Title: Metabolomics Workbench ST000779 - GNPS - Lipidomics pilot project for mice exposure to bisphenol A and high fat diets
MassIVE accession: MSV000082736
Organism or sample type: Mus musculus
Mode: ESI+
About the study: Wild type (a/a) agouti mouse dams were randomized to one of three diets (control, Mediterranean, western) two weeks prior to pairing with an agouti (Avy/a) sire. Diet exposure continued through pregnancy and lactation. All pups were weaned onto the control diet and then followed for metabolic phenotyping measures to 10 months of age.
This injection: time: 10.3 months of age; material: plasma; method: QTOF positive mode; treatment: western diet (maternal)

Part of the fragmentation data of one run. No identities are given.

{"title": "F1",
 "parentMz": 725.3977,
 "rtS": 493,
 "mz_array": [351.362,357.201,445.021,448.990,530.998,621.039,648.635,665.004,666.641,725.398],
 "intensity_array": [7,5,5,11,4,9,14,56,48,100]}

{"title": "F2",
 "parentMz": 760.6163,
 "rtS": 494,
 "mz_array": [184.073,619.601,681.602],
 "intensity_array": [21,100,19]}

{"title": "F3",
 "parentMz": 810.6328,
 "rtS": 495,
 "mz_array": [184.073,557.163,616.177,619.602,669.617,751.524,760.598],
 "intensity_array": [30,4,100,16,38,4,28]}

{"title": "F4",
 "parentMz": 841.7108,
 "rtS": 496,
 "mz_array": [184.073,815.701,841.711],
 "intensity_array": [59,100,59]}

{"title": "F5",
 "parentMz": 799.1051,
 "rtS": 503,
 "mz_array": [217.018,264.269,411.046,587.058,605.073,721.593,794.685,799.101],
 "intensity_array": [56,7,100,6,31,25,68,12]}

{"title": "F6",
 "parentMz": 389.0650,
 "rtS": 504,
 "mz_array": [116.969,195.037,371.055,389.066],
 "intensity_array": [15,100,29,8]}

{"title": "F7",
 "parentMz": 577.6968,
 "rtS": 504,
 "mz_array": [195.037,268.950,310.996,329.008,353.045,371.055,565.075],
 "intensity_array": [42,6,8,20,5,100,6]}

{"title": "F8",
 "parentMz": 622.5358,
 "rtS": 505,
 "mz_array": [252.268,264.269,282.279,582.544,586.591,603.552,604.602,622.535],
 "intensity_array": [4,41,6,29,9,69,87,100]}

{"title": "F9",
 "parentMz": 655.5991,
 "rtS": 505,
 "mz_array": [59.064,264.269,282.280,612.603,630.614,635.499,637.638],
 "intensity_array": [10,17,5,7,65,100,8]}

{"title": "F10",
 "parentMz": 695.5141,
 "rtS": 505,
 "mz_array": [580.538,635.491,670.610,695.512],
 "intensity_array": [5,11,100,31]}

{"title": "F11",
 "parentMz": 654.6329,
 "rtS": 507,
 "mz_array": [252.269,264.269,282.279,605.557,612.607,630.618,644.595,648.553,648.627,654.639],
 "intensity_array": [5,68,11,14,12,100,36,15,18,27]}

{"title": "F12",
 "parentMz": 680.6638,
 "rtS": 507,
 "mz_array": [264.270,383.315,407.317,575.503,630.619,644.594,648.553,648.629,654.636,680.666],
 "intensity_array": [32,18,26,32,100,34,15,18,66,58]}

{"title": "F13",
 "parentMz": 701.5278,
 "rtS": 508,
 "mz_array": [383.317,407.315,575.505,619.526,630.623,644.599,654.635,680.583,680.669,701.533],
 "intensity_array": [8,10,16,100,13,6,8,34,18,84]}

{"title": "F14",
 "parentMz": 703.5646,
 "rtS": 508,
 "mz_array": [335.219,619.526,621.534,630.622,641.512,680.582,680.669,701.349,701.531,703.564],
 "intensity_array": [7,25,3,1,2,2,2,1,16,100]}

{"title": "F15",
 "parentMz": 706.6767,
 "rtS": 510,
 "mz_array": [59.065,409.332,573.488,621.536,645.543,671.559,671.614,706.682],
 "intensity_array": [5,5,7,5,42,66,100,28]}

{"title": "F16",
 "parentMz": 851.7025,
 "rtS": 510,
 "mz_array": [621.534,645.542,668.631,671.557,671.610,706.513,706.585,706.678,792.622,851.693],
 "intensity_array": [2,3,9,6,8,3,12,7,17,100]}

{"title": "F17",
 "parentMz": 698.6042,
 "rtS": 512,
 "mz_array": [295.227,339.289,369.352,521.140,638.159,656.170,661.418,661.517,663.575,698.606],
 "intensity_array": [6,41,68,5,10,24,4,100,7,79]}

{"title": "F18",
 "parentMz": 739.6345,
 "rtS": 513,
 "mz_array": [59.065,359.222,645.540,727.565,730.518,730.581,739.637],
 "intensity_array": [4,5,40,100,20,17,28]}

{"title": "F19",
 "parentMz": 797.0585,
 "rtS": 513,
 "mz_array": [427.012,445.023,603.030,645.543,727.561,730.524,739.561,739.629,797.056],
 "intensity_array": [4,6,100,9,23,5,10,12,67]}

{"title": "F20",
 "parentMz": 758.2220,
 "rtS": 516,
 "mz_array": [184.073,281.052,299.062,341.018,355.071,359.029,415.037,429.089,503.107,758.221],
 "intensity_array": [5,6,9,3,5,4,5,8,12,100]}

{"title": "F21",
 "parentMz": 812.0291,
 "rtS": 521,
 "mz_array": [184.073,441.986,593.547,617.177,618.003,618.180,690.636,812.030],
 "intensity_array": [27,10,4,14,100,30,79,30]}

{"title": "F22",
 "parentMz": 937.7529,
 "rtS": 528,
 "mz_array": [341.306,607.567,937.747],
 "intensity_array": [35,100,66]}

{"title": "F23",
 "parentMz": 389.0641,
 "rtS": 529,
 "mz_array": [116.969,134.979,195.036,329.008,371.055,389.065],
 "intensity_array": [16,4,100,4,28,7]}

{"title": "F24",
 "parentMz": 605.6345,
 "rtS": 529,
 "mz_array": [163.110,165.091,195.036,371.056,389.065,411.043,429.249,429.373],
 "intensity_array": [6,15,100,21,6,9,9,62]}

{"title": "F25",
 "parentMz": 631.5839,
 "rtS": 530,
 "mz_array": [557.161,610.576,616.176,629.589,631.584],
 "intensity_array": [4,17,17,1,100]}

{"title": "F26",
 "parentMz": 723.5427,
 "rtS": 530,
 "mz_array": [323.227,341.237,379.253,631.585,663.527,665.665,670.635,683.624,683.669,723.546],
 "intensity_array": [18,12,3,5,55,3,3,12,5,100]}

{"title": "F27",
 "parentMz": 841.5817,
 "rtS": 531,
 "mz_array": [184.074,217.018,341.237,647.558,663.524,723.543,758.568,841.585],
 "intensity_array": [25,47,8,47,24,42,100,48]}

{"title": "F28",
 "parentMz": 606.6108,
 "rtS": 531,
 "mz_array": [195.036,268.951,310.998,329.008,353.044,371.056,565.089],
 "intensity_array": [38,6,9,20,4,100,6]}

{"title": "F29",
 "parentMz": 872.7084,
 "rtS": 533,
 "mz_array": [184.073,195.036,672.629,682.675,819.603,872.712],
 "intensity_array": [20,26,78,4,9,100]}

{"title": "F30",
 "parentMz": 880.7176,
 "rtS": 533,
 "mz_array": [184.074,195.037,672.629,872.712,880.722],
 "intensity_array": [23,4,37,100,64]}

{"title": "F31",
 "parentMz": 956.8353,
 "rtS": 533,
 "mz_array": [184.073,603.539,672.626,762.600,872.711,880.548,880.720],
 "intensity_array": [11,6,26,7,87,4,100]}

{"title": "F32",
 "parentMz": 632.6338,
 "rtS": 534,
 "mz_array": [252.269,264.270,282.280,607.566,614.624,632.629],
 "intensity_array": [3,29,4,49,7,100]}

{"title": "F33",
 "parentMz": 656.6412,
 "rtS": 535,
 "mz_array": [264.269,614.626,621.584,632.632,647.559,650.470,650.568,656.636],
 "intensity_array": [17,5,17,48,11,7,100,29]}

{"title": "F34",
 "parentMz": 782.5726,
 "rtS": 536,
 "mz_array": [184.073,599.501,621.583,632.636,647.557,650.569,656.641,722.482,723.497,782.568],
 "intensity_array": [16,2,7,6,2,11,11,2,3,100]}

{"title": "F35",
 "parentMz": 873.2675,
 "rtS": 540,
 "mz_array": [59.064,648.561,649.466,649.564,873.266],
 "intensity_array": [5,3,25,58,100]}

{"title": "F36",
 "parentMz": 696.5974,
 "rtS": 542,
 "mz_array": [284.294,339.289,341.303,368.391,369.352,581.539,634.649,652.660,678.675,696.592],
 "intensity_array": [6,6,5,6,34,30,82,100,27,41]}

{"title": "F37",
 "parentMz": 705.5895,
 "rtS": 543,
 "mz_array": [59.063,369.352,581.539,634.646,647.558,652.662,678.674,696.592,696.685,705.591],
 "intensity_array": [9,14,23,9,9,8,19,26,40,100]}

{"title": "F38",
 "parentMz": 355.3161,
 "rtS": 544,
 "mz_array": [57.073,71.088,238.998,252.915,290.985,312.878,313.020,325.044,339.198,355.321],
 "intensity_array": [2,2,2,2,3,2,2,2,2,100]}

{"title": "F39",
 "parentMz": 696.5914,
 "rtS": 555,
 "mz_array": [311.221,341.305,369.350,635.598,696.594],
 "intensity_array": [5,9,50,100,24]}

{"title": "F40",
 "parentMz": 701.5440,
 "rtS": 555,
 "mz_array": [311.220,315.194,333.203,369.352,581.541,635.596,661.614,683.537,696.592,701.546],
 "intensity_array": [3,2,3,31,4,20,4,3,20,100]}

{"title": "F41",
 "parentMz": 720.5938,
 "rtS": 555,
 "mz_array": [369.352,579.532,635.598,696.595,701.549,701.658,720.592],
 "intensity_array": [50,6,7,5,100,17,27]}

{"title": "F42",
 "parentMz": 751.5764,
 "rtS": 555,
 "mz_array": [351.257,369.268,369.350,579.535,691.554,701.545,701.607,701.664,720.593,751.573],
 "intensity_array": [7,6,73,15,26,56,11,8,48,100]}

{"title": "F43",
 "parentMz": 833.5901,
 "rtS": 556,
 "mz_array": [369.266,369.351,602.520,657.173,691.552,701.549,720.589,751.576,773.552,833.581],
 "intensity_array": [7,15,8,10,28,19,12,92,21,100]}

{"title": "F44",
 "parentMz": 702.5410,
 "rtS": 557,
 "mz_array": [341.305,636.602,656.165,681.599,698.182,698.633,702.547],
 "intensity_array": [100,69,23,9,7,46,18]}

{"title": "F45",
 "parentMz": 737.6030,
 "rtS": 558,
 "mz_array": [341.306,579.536,636.597,656.168,681.604,698.631,702.602,720.579,737.600],
 "intensity_array": [12,3,12,5,4,10,71,5,100]}

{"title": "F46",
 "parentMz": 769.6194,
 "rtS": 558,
 "mz_array": [698.629,702.599,720.589,737.596,769.622],
 "intensity_array": [5,28,6,100,62]}

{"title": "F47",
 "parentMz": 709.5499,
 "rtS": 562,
 "mz_array": [340.359,341.209,341.361,625.469,625.634,709.554],
 "intensity_array": [1,12,1,5,27,100]}

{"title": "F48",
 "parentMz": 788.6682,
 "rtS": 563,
 "mz_array": [184.073,489.393,491.411,599.505,601.520,709.553,745.624,771.651,788.674],
 "intensity_array": [30,9,17,7,15,7,100,4,71]}

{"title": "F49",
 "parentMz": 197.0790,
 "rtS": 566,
 "mz_array": [88.937,116.968,117.971,139.039,151.076,154.063,155.082,169.086,182.058,197.081],
 "intensity_array": [9,59,15,8,19,38,13,14,18,100]}

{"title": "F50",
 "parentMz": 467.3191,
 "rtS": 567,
 "mz_array": [154.062,169.086,182.060,197.041,197.081,197.128,215.182,263.131,449.299,467.316],
 "intensity_array": [6,7,8,43,94,8,8,6,7,100]}

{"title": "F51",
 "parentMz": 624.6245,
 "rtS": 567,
 "mz_array": [197.043,197.081,311.295,339.290,340.358,449.303,467.200,467.315,467.358,624.630],
 "intensity_array": [1,6,8,1,11,1,1,15,1,100]}

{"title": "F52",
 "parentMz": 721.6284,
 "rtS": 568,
 "mz_array": [451.218,580.545,624.632,689.597,721.622],
 "intensity_array": [5,7,32,100,48]}

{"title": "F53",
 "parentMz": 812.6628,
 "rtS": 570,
 "mz_array": [184.073,197.081,617.180,618.182,795.630],
 "intensity_array": [12,16,4,13,100]}

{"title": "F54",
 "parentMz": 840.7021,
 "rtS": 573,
 "mz_array": [519.442,543.439,569.456,573.488,599.505,623.504,703.623,780.613,823.684,840.709],
 "intensity_array": [14,11,5,15,6,3,54,3,7,100]}

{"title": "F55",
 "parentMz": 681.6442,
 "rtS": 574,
 "mz_array": [341.305,397.368,663.629],
 "intensity_array": [10,94,100]}

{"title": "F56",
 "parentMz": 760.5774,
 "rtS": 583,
 "mz_array": [184.074,369.352,633.181,693.454,693.593,758.189,760.585],
 "intensity_array": [21,4,1,1,19,1,100]}

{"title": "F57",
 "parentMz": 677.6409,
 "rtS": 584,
 "mz_array": [165.091,371.053,417.376,428.316,429.371,445.367,579.534,617.177,677.644],
 "intensity_array": [3,2,2,2,44,16,2,25,100]}

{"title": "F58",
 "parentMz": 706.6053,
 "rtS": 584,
 "mz_array": [369.351,429.375,445.368,617.178,677.643,706.615],
 "intensity_array": [23,19,7,25,100,16]}

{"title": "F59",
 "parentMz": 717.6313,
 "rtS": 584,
 "mz_array": [367.335,369.352,429.373,445.370,617.179,677.645,706.527,706.611,706.636,717.637],
 "intensity_array": [6,21,13,3,16,70,3,10,4,100]}

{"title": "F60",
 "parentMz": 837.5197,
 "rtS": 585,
 "mz_array": [184.071,340.002,448.992,463.485,677.647,717.636,747.508,747.639,819.045,837.521],
 "intensity_array": [2,2,3,5,8,23,2,29,5,100]}
